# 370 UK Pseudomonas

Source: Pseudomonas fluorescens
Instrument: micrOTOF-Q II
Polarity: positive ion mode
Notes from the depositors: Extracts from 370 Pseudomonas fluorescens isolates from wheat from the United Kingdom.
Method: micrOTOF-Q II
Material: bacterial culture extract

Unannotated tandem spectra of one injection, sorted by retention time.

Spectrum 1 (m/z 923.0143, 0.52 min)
565.970 | 18; 677.986 | 30; 789.986 | 59; 791.001 | 18; 923.015 | 100

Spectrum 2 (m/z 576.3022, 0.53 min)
217.115 | 51; 235.119 | 32; 237.119 | 11; 249.097 | 18; 259.132 | 18; 266.126 | 32; 314.172 | 100; 315.161 | 23; 331.161 | 12; 363.179 | 62; 372.154 | 16; 373.138 | 16; 405.727 | 27; 419.725 | 15; 420.219 | 14; 428.215 | 19; 500.232 | 17; 573.316 | 23

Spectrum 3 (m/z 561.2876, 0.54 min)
197.091 | 11; 214.118 | 29; 215.126 | 14; 219.132 | 12; 226.083 | 10; 244.096 | 31; 245.081 | 10; 298.144 | 14; 312.158 | 11; 316.157 | 16; 326.136 | 23; 343.162 | 100; 344.157 | 29; 357.179 | 20; 358.165 | 16; 393.207 | 10; 411.224 | 19; 429.237 | 10

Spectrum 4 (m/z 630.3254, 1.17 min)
215.135 | 14; 240.136 | 10; 243.132 | 10; 244.130 | 100; 245.130 | 13; 284.126 | 42; 304.171 | 8; 314.167 | 10; 359.210 | 9; 369.196 | 13; 383.230 | 12; 385.245 | 17; 387.206 | 15; 391.199 | 11; 415.221 | 92; 416.223 | 17; 417.220 | 8; 630.326 | 46

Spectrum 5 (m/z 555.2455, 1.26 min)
183.145 | 5; 200.138 | 6; 211.143 | 9; 212.099 | 9; 228.136 | 5; 229.154 | 61; 230.153 | 11; 245.115 | 23; 263.142 | 8; 267.135 | 5; 309.147 | 12; 325.189 | 22; 326.206 | 100; 327.211 | 19; 343.204 | 8; 360.193 | 10; 440.253 | 17; 553.330 | 11

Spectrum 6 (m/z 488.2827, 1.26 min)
136.067 | 5; 229.154 | 100; 235.143 | 15; 263.139 | 13

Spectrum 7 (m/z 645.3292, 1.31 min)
199.104 | 7; 217.132 | 11; 227.103 | 18; 229.151 | 65; 230.154 | 10; 245.126 | 8; 268.166 | 6; 302.152 | 12; 340.136 | 7; 344.183 | 100; 345.187 | 15; 376.223 | 8; 471.222 | 7; 491.255 | 8; 530.298 | 19; 531.306 | 8; 588.304 | 33; 589.311 | 9

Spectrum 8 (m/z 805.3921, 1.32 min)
215.138 | 11; 229.151 | 46; 245.119 | 8; 251.134 | 7; 263.131 | 9; 284.138 | 11; 323.175 | 8; 326.202 | 7; 333.178 | 6; 344.183 | 11; 360.188 | 7; 376.213 | 6; 410.204 | 10; 428.207 | 6; 430.237 | 10; 527.284 | 100; 528.286 | 29; 530.304 | 22

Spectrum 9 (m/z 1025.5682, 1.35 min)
229.151 | 19; 342.180 | 19; 344.185 | 14; 360.192 | 23; 427.270 | 14; 455.264 | 35; 456.269 | 13; 472.285 | 16; 555.328 | 14; 583.326 | 46; 584.327 | 20; 682.389 | 28; 683.396 | 12; 781.459 | 27; 827.432 | 58; 828.436 | 27; 829.441 | 12; 1025.566 | 100

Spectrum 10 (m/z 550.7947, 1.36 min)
183.145 | 18; 211.142 | 37; 212.147 | 4; 229.154 | 100; 230.149 | 10; 306.217 | 8; 324.229 | 23; 337.226 | 4; 342.239 | 11; 421.282 | 6; 439.290 | 11

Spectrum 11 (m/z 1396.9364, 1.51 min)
337.254 | 9; 412.286 | 75; 413.288 | 22; 430.297 | 65; 431.298 | 19; 448.306 | 33; 449.309 | 8; 466.318 | 100; 467.320 | 23; 931.627 | 32; 932.629 | 15; 933.629 | 4

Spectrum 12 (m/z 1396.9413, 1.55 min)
337.254 | 12; 412.285 | 76; 413.287 | 25; 430.296 | 62; 431.300 | 20; 448.305 | 33; 449.310 | 7; 466.317 | 100; 467.320 | 20; 468.319 | 4; 931.625 | 29; 932.629 | 13; 933.633 | 4

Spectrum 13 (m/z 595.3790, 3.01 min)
301.140 | 18; 302.145 | 4; 509.267 | 5; 595.383 | 100

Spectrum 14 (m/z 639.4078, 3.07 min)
553.305 | 4; 639.408 | 100

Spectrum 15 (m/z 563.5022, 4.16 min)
311.297 | 18; 327.163 | 20; 368.356 | 24; 431.223 | 25; 445.243 | 27; 504.250 | 100; 505.256 | 31; 560.311 | 29

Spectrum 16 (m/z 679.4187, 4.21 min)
311.294 | 5; 426.254 | 7; 535.472 | 5; 675.744 | 8; 676.087 | 8; 676.420 | 7; 679.419 | 100

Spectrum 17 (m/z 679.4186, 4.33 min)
676.076 | 5; 676.410 | 9; 679.417 | 100

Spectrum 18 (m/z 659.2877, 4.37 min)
267.123 | 9; 268.130 | 2; 323.186 | 10; 324.188 | 3; 391.163 | 2; 415.174 | 4; 433.178 | 2; 471.236 | 3; 523.483 | 1; 527.294 | 3; 656.057 | 3; 656.405 | 1; 657.382 | 1; 659.287 | 100

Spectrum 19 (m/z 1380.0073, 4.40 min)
549.487 | 100; 550.490 | 37; 551.498 | 14; 690.507 | 27; 691.509 | 11; 692.516 | 5

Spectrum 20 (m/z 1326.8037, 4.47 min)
549.487 | 100; 550.490 | 37; 551.497 | 12; 690.504 | 23; 691.509 | 8

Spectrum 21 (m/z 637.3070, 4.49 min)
337.025 | 42; 338.027 | 6; 393.088 | 24; 394.091 | 4; 469.118 | 7; 525.179 | 26; 526.186 | 8; 581.244 | 100; 582.247 | 27; 583.253 | 5; 637.305 | 26

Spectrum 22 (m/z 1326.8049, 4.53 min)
549.489 | 100; 550.491 | 33; 551.498 | 11; 690.507 | 18; 691.511 | 7

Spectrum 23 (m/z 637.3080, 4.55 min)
337.025 | 43; 338.028 | 5; 393.087 | 26; 469.117 | 6; 525.180 | 25; 526.184 | 8; 581.244 | 100; 582.245 | 26; 583.248 | 5; 637.305 | 29

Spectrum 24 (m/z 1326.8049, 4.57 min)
549.488 | 100; 550.490 | 40; 551.495 | 10; 690.506 | 22; 691.512 | 8

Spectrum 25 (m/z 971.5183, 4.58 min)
335.221 | 100; 336.223 | 20; 337.227 | 5; 659.288 | 95; 660.291 | 38; 661.297 | 6

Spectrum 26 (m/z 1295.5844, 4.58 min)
549.485 | 11; 637.303 | 5; 659.286 | 100; 660.293 | 27; 661.288 | 8

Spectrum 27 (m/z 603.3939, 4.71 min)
246.142 | 26; 292.156 | 47; 430.221 | 31; 490.237 | 26; 521.390 | 38; 522.401 | 31; 542.346 | 100; 543.371 | 85; 544.384 | 29

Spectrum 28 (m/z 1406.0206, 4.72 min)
549.487 | 100; 550.490 | 36; 551.495 | 16; 575.504 | 94; 576.507 | 46; 577.514 | 19; 578.520 | 7; 669.448 | 4; 690.506 | 29; 691.510 | 8; 692.515 | 6; 712.489 | 21; 713.493 | 10; 714.497 | 4; 716.521 | 24; 717.524 | 11; 718.530 | 7

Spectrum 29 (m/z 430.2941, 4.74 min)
318.167 | 32; 428.236 | 5; 430.292 | 100

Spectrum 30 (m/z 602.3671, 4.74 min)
200.143 | 6; 228.132 | 7; 246.146 | 8; 274.141 | 6; 292.159 | 10; 370.199 | 6; 430.218 | 5; 482.318 | 7; 491.265 | 5; 542.343 | 20; 543.362 | 14; 544.372 | 5; 599.339 | 4; 602.363 | 100

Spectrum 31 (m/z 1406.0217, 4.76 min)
549.488 | 100; 550.490 | 39; 551.495 | 11; 571.468 | 4; 575.503 | 89; 576.508 | 36; 577.513 | 17; 578.523 | 7; 669.440 | 5; 690.506 | 27; 691.510 | 12; 692.516 | 4; 712.486 | 30; 713.491 | 14; 714.496 | 6; 716.522 | 29; 717.526 | 11; 718.535 | 6

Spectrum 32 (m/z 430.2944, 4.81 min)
318.170 | 21; 319.173 | 3; 374.236 | 2; 427.348 | 2; 430.294 | 100

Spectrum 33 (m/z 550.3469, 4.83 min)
225.072 | 4; 265.065 | 6; 276.156 | 8; 304.158 | 3; 332.219 | 4; 377.193 | 41; 378.216 | 12; 379.204 | 4; 419.201 | 5; 434.279 | 4; 437.215 | 38; 438.221 | 7; 489.319 | 78; 490.320 | 24; 491.327 | 8; 546.367 | 4; 547.378 | 9; 550.344 | 100

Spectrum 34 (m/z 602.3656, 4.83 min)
228.132 | 3; 246.149 | 9; 256.136 | 3; 274.143 | 7; 292.154 | 12; 293.158 | 4; 348.215 | 3; 370.200 | 5; 430.221 | 7; 431.234 | 2; 482.326 | 7; 483.338 | 3; 490.238 | 6; 491.263 | 3; 521.391 | 3; 542.342 | 20; 543.364 | 8; 602.367 | 100

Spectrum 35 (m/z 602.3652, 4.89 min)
228.138 | 7; 246.144 | 7; 247.146 | 5; 292.153 | 7; 325.217 | 9; 370.199 | 5; 430.218 | 5; 490.244 | 4; 491.265 | 5; 521.401 | 9; 542.348 | 19; 543.373 | 24; 544.374 | 6; 600.393 | 6; 602.366 | 100

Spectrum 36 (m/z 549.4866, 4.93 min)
276.159 | 26; 304.150 | 15; 322.164 | 33; 377.191 | 24; 378.226 | 20; 437.211 | 30; 438.224 | 17; 489.316 | 63; 490.329 | 27; 546.376 | 100; 547.374 | 31

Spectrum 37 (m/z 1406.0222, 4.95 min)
549.487 | 96; 550.492 | 37; 551.498 | 13; 575.503 | 100; 576.506 | 36; 577.513 | 20; 578.520 | 5; 690.508 | 27; 691.510 | 11; 712.488 | 17; 713.492 | 11; 714.500 | 4; 716.523 | 29; 717.522 | 13; 718.532 | 8

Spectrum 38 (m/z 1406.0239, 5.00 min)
549.487 | 100; 550.489 | 38; 551.498 | 14; 575.503 | 98; 576.507 | 42; 577.515 | 23; 578.519 | 9; 690.504 | 30; 691.508 | 10; 712.488 | 18; 713.488 | 8; 714.501 | 4; 716.521 | 30; 717.526 | 13; 718.531 | 8

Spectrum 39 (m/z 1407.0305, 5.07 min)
549.487 | 100; 550.489 | 36; 551.499 | 15; 575.503 | 90; 576.507 | 41; 577.516 | 25; 578.520 | 6; 690.506 | 29; 691.511 | 10; 692.517 | 4; 712.488 | 11; 713.489 | 6; 716.523 | 29; 717.525 | 14; 718.531 | 8

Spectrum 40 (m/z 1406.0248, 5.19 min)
549.488 | 100; 550.491 | 34; 551.497 | 15; 575.504 | 92; 576.507 | 41; 577.519 | 25; 578.524 | 10; 690.508 | 28; 691.511 | 10; 692.512 | 4; 712.488 | 15; 713.496 | 7; 716.524 | 29; 717.524 | 13; 718.536 | 6

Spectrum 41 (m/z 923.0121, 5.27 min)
565.974 | 12; 677.977 | 22; 691.080 | 9; 789.989 | 38; 919.549 | 10; 920.922 | 16; 921.254 | 18; 923.014 | 100

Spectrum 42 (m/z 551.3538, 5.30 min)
225.075 | 7; 433.257 | 5; 437.214 | 8; 439.229 | 5; 489.318 | 15; 490.329 | 5; 491.329 | 5; 549.339 | 100; 551.355 | 36

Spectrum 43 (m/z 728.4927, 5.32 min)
589.491 | 15; 590.492 | 6; 667.438 | 5; 670.432 | 13; 671.462 | 7; 728.498 | 100

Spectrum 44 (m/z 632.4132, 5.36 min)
233.081 | 7; 244.133 | 10; 251.091 | 27; 269.104 | 10; 293.169 | 6; 308.151 | 6; 325.165 | 11; 460.264 | 17; 515.335 | 6; 518.271 | 8; 572.391 | 22; 573.403 | 8; 575.356 | 28; 629.421 | 12; 630.401 | 16; 632.413 | 100

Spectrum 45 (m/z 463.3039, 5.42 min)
351.178 | 20; 460.327 | 5; 463.303 | 100

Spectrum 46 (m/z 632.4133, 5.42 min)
233.077 | 7; 244.141 | 5; 251.091 | 9; 262.145 | 4; 290.147 | 4; 293.173 | 6; 308.150 | 8; 572.389 | 16; 573.397 | 6; 575.352 | 7; 629.413 | 11; 630.399 | 19; 632.411 | 100

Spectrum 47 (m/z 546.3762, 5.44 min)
185.073 | 5; 207.063 | 10; 225.073 | 13; 281.135 | 6; 377.193 | 10; 432.235 | 5; 434.251 | 11; 437.214 | 11; 489.316 | 21; 490.332 | 5; 543.413 | 10; 544.371 | 21; 546.377 | 100

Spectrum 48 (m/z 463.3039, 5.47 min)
351.177 | 11; 352.180 | 3; 463.304 | 100

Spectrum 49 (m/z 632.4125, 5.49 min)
244.132 | 4; 251.089 | 5; 262.137 | 4; 266.141 | 6; 293.174 | 12; 308.153 | 4; 460.271 | 8; 520.289 | 5; 570.378 | 5; 572.393 | 20; 573.399 | 8; 629.422 | 10; 630.404 | 22; 632.413 | 100

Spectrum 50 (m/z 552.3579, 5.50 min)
225.075 | 5; 377.197 | 8; 437.211 | 11; 439.235 | 10; 489.322 | 20; 490.318 | 7; 491.328 | 16; 549.343 | 100; 550.341 | 38; 552.356 | 30

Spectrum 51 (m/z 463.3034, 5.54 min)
351.179 | 15; 352.183 | 4; 463.302 | 100

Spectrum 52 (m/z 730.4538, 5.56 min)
254.149 | 8; 260.166 | 5; 300.156 | 11; 306.173 | 7; 328.154 | 8; 346.167 | 9; 498.283 | 7; 560.317 | 9; 573.489 | 7; 589.490 | 9; 590.490 | 7; 591.524 | 6; 612.419 | 5; 670.432 | 13; 671.451 | 10; 672.448 | 8; 728.488 | 7; 730.450 | 100

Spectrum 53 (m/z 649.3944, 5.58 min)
207.131 | 5; 223.096 | 4; 241.105 | 7; 262.141 | 5; 362.156 | 5; 474.280 | 14; 529.345 | 5; 534.303 | 8; 586.413 | 9; 587.408 | 6; 589.366 | 9; 590.385 | 6; 645.421 | 8; 646.053 | 5; 646.430 | 100; 647.435 | 48; 649.399 | 58

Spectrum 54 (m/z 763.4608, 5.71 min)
184.070 | 8; 305.105 | 6; 531.302 | 13; 532.303 | 9; 588.354 | 13; 589.353 | 6; 591.311 | 21; 592.326 | 7; 643.419 | 14; 644.410 | 5; 700.473 | 17; 701.475 | 5; 703.440 | 24; 704.456 | 9; 759.973 | 24; 760.494 | 74; 761.494 | 54; 763.465 | 100

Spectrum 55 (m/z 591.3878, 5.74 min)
367.141 | 2; 461.249 | 2; 479.260 | 12; 480.271 | 3; 591.387 | 100

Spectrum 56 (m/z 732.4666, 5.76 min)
242.150 | 5; 260.163 | 6; 306.174 | 9; 440.281 | 8; 500.296 | 6; 501.296 | 5; 560.328 | 7; 563.504 | 13; 589.495 | 7; 612.416 | 12; 613.426 | 6; 672.444 | 21; 673.438 | 6; 728.491 | 6; 729.472 | 11; 729.964 | 11; 730.453 | 27; 732.467 | 100

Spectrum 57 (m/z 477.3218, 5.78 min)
153.048 | 5; 171.061 | 6; 172.065 | 1; 253.069 | 1; 305.174 | 7; 306.175 | 1; 362.228 | 1; 365.195 | 20; 366.198 | 4; 417.297 | 14; 418.300 | 3; 474.355 | 4; 475.358 | 1; 477.320 | 100

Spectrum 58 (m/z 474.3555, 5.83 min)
153.048 | 2; 171.059 | 3; 250.106 | 1; 305.174 | 2; 360.216 | 2; 361.207 | 1; 362.231 | 16; 363.235 | 6; 365.195 | 9; 417.301 | 6; 472.337 | 3; 474.357 | 100

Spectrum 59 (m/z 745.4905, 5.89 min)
254.147 | 11; 300.159 | 11; 318.171 | 19; 379.226 | 9; 491.352 | 5; 512.299 | 5; 551.370 | 7; 572.316 | 10; 575.500 | 14; 603.525 | 11; 624.422 | 6; 625.435 | 7; 663.503 | 7; 684.445 | 12; 685.473 | 23; 686.477 | 13; 743.473 | 6; 745.480 | 100

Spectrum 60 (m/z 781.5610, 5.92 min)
301.142 | 9; 391.283 | 67; 392.285 | 19; 413.268 | 100; 414.269 | 24

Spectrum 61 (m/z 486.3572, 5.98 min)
262.106 | 3; 374.232 | 26; 375.234 | 6; 483.364 | 3; 486.357 | 100

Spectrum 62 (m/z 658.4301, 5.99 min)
228.139 | 4; 246.147 | 5; 247.137 | 2; 256.136 | 2; 274.146 | 5; 292.158 | 7; 310.166 | 3; 314.147 | 2; 374.161 | 3; 426.261 | 5; 427.265 | 2; 486.288 | 9; 538.384 | 4; 546.307 | 4; 598.407 | 12; 599.415 | 6; 600.418 | 2; 658.431 | 100

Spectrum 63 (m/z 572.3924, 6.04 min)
202.121 | 3; 220.133 | 2; 248.123 | 5; 266.141 | 5; 288.121 | 2; 317.175 | 2; 348.142 | 5; 400.249 | 9; 401.246 | 2; 460.268 | 13; 461.294 | 3; 512.370 | 8; 513.376 | 3; 569.314 | 12; 570.327 | 3; 572.395 | 100

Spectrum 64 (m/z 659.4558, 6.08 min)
223.143 | 6; 269.150 | 6; 333.142 | 11; 334.133 | 4; 353.209 | 5; 357.256 | 4; 381.273 | 5; 417.272 | 6; 418.265 | 4; 443.321 | 3; 465.334 | 5; 487.313 | 5; 547.336 | 6; 577.461 | 6; 599.439 | 17; 600.446 | 10; 657.385 | 7; 659.463 | 100

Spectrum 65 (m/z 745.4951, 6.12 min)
249.165 | 4; 277.157 | 8; 295.168 | 6; 379.223 | 8; 380.227 | 4; 440.252 | 3; 461.227 | 5; 491.350 | 9; 529.367 | 4; 551.371 | 8; 573.356 | 4; 575.501 | 4; 625.455 | 5; 663.500 | 9; 664.497 | 4; 685.478 | 25; 686.482 | 12; 745.497 | 100

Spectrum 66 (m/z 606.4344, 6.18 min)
258.152 | 4; 276.159 | 24; 277.168 | 4; 304.153 | 13; 322.167 | 100; 323.171 | 19; 388.285 | 6; 434.292 | 36; 435.292 | 11; 546.415 | 12; 547.423 | 8; 606.434 | 24

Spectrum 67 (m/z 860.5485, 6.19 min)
332.188 | 10; 360.181 | 9; 415.175 | 67; 416.181 | 11; 471.239 | 54; 472.240 | 14; 527.301 | 56; 528.306 | 18; 563.229 | 15; 581.241 | 13; 583.367 | 11; 619.289 | 10; 675.349 | 13; 731.420 | 11; 740.503 | 11; 800.531 | 19; 858.535 | 42; 860.552 | 100

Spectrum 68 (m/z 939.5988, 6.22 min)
639.426 | 1; 661.403 | 2; 662.419 | 1; 935.604 | 1; 935.954 | 1; 936.268 | 1; 937.588 | 1; 939.598 | 100

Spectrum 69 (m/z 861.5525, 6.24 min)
314.174 | 21; 321.138 | 10; 332.186 | 13; 342.173 | 9; 360.182 | 15; 415.176 | 31; 416.179 | 11; 471.237 | 30; 527.303 | 22; 528.301 | 9; 581.238 | 14; 628.381 | 8; 740.510 | 13; 800.534 | 26; 801.539 | 9; 858.537 | 27; 859.551 | 20; 861.554 | 100

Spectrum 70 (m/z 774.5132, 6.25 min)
270.149 | 4; 277.108 | 4; 288.161 | 6; 306.171 | 4; 316.154 | 3; 334.165 | 9; 352.178 | 3; 490.242 | 3; 542.343 | 7; 543.348 | 3; 602.370 | 6; 603.369 | 3; 654.467 | 5; 712.475 | 4; 714.489 | 13; 715.495 | 6; 772.497 | 21; 774.513 | 100

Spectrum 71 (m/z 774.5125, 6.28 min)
242.153 | 5; 270.152 | 4; 277.109 | 3; 288.160 | 7; 306.173 | 7; 316.156 | 4; 334.164 | 9; 352.178 | 3; 542.344 | 7; 602.371 | 7; 603.369 | 4; 654.469 | 7; 655.478 | 3; 662.388 | 3; 714.492 | 17; 715.497 | 7; 772.501 | 14; 774.513 | 100

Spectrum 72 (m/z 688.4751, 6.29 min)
205.083 | 5; 233.081 | 8; 251.092 | 22; 269.105 | 21; 308.151 | 5; 404.204 | 6; 459.275 | 6; 516.330 | 12; 519.295 | 9; 549.489 | 25; 571.399 | 6; 576.354 | 6; 579.315 | 5; 628.455 | 13; 629.459 | 6; 631.419 | 20; 686.464 | 17; 688.477 | 100

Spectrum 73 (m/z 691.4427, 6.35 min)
205.084 | 6; 233.081 | 9; 251.092 | 32; 269.106 | 6; 325.168 | 5; 516.330 | 7; 517.331 | 4; 549.488 | 19; 550.491 | 10; 551.501 | 6; 576.353 | 5; 628.457 | 11; 629.458 | 7; 631.417 | 10; 632.439 | 9; 688.475 | 80; 689.480 | 51; 691.442 | 100

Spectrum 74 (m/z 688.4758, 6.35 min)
205.083 | 3; 233.080 | 5; 251.092 | 14; 262.141 | 4; 269.103 | 3; 308.152 | 4; 404.202 | 3; 516.330 | 9; 517.332 | 3; 549.488 | 19; 550.491 | 3; 576.352 | 5; 626.438 | 2; 628.454 | 11; 629.459 | 6; 631.417 | 5; 686.460 | 16; 688.478 | 100
